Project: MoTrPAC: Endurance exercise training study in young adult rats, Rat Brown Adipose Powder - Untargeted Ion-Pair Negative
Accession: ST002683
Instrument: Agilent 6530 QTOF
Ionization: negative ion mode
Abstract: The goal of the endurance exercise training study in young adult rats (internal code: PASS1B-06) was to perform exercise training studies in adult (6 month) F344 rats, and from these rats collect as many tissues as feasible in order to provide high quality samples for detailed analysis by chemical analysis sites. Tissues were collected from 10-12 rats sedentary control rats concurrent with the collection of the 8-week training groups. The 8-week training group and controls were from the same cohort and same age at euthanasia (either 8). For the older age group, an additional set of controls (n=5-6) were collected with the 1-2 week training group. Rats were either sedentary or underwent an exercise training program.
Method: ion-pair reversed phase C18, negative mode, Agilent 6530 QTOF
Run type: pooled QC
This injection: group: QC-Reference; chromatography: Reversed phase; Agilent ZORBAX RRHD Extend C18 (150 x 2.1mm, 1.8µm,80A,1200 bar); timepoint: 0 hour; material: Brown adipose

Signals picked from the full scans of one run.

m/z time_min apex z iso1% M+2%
126.988 11.27 3.8e3 - - -
62.988 11.27 3.0e3 - - -
133.924 11.27 2.9e3 - - -
1166.696 11.29 4.6e3 1 9 -
226.995 11.29 4.6e3 - - -
1071.176 11.31 5.2e3 1 46 25
259.003 11.31 2.0e3 - - -
911.765 11.32 5.9e3 - - -
1081.720 11.32 5.0e3 - - -
1093.156 11.32 3.1e3 1 47 24
207.011 11.32 2.9e3 - - -
826.787 11.34 7.8e3 1 8 8
820.770 11.34 2.2e3 - - -
480.858 11.34 2.0e3 - - -
360.239 11.36 2.8e3 1 19 -
650.814 11.36 2.8e3 - - -
423.234 11.36 2.1e3 - - -
231.944 11.37 5.9e3 - - -
565.837 11.37 3.5e3 - - -
788.089 11.37 3.2e3 1 28 -
310.904 11.37 2.4e3 - - -
953.042 11.37 2.3e3 - - -
895.048 11.37 2.2e3 1 21 -
766.107 11.39 7.9e3 1 31 14
339.301 11.39 3.4e3 1 22 -
395.881 11.39 2.5e3 - - -
399.323 11.41 6.9e3 1 30 12
402.297 11.42 5.5e3 1 27 -
415.212 11.46 2.9e3 - - -
808.118 11.51 3.8e3 1 36 -
967.056 11.54 2.5e3 1 39 -
352.246 11.54 1.9e3 - - -
882.079 11.56 3.2e3 1 35 -
1052.034 11.56 3.1e3 1 22 -
712.125 11.56 2.9e3 1 24 -
797.101 11.56 2.6e3 1 27 -
369.241 11.56 2.4e3 - - -
627.146 11.56 2.2e3 - - -
423.235 11.57 4.0e3 1 25 -
919.022 11.57 3.4e3 1 50 -
158.119 11.59 2.2e3 - - -
733.810 11.59 2.0e3 1 36 -
343.260 11.64 3.2e3 - - -
357.312 11.66 3.9e3 - - -
420.306 11.67 1.9e3 - - -
477.184 11.69 7.1e3 1 19 -
485.334 11.74 3.0e3 1 38 -
201.022 11.79 6.5e3 - - -
62.988 11.79 1.9e3 - - -
403.213 11.81 1.9e3 - - -
996.741 11.84 5.0e3 - - -
259.001 11.84 3.6e3 - - -
1166.696 11.87 3.3e3 - - -
357.312 11.91 4.2e3 1 28 -
180.990 11.92 3.2e3 - - -
990.724 11.96 2.9e3 - - -
1075.703 11.96 2.2e3 - - -
1160.679 11.96 2.0e3 - - -
343.260 11.97 4.3e3 1 20 -
276.992 11.97 2.1e3 - - -
381.010 11.99 7.9e3 1 17 -
244.986 11.99 4.4e3 - - -
222.952 12.01 7.7e3 - - -
456.997 12.01 6.1e3 1 17 -
301.981 12.01 4.6e3 - - -
463.015 12.01 4.3e3 - - -
541.973 12.01 2.4e3 - - -
468.961 12.01 2.1e3 - - -
676.052 12.01 2.0e3 - - -
310.904 12.02 7.1e3 - - -
383.984 12.02 5.6e3 - - -
377.968 12.02 5.1e3 - - -
559.820 12.02 3.3e3 - - -
380.941 12.02 3.0e3 - - -
459.970 12.02 2.9e3 - - -
539.001 12.02 2.5e3 - - -
389.865 12.02 2.2e3 - - -
462.945 12.02 2.0e3 - - -
814.752 12.04 3.4e3 - - -
243.899 12.04 2.8e3 - - -
474.845 12.04 2.8e3 - - -
723.053 12.04 2.1e3 - - -
299.006 12.06 8.1e3 1 17 -
465.987 12.06 3.9e3 - - -
474.842 12.06 2.9e3 - - -
644.798 12.07 3.7e3 - - -
234.976 12.07 3.1e3 - - -
984.708 12.07 3.0e3 - - -
808.031 12.07 2.3e3 - - -
644.092 12.07 2.3e3 - - -
729.775 12.09 3.8e3 - - -
1069.686 12.09 2.2e3 - - -
386.957 12.09 2.1e3 - - -
432.271 12.11 6.9e3 1 19 -
565.837 12.11 5.4e3 - - -
899.731 12.11 2.5e3 - - -
395.882 12.12 7.0e3 - - -
480.859 12.14 4.3e3 - - -
735.792 12.17 4.2e3 - - -
836.150 12.17 2.7e3 1 28 -
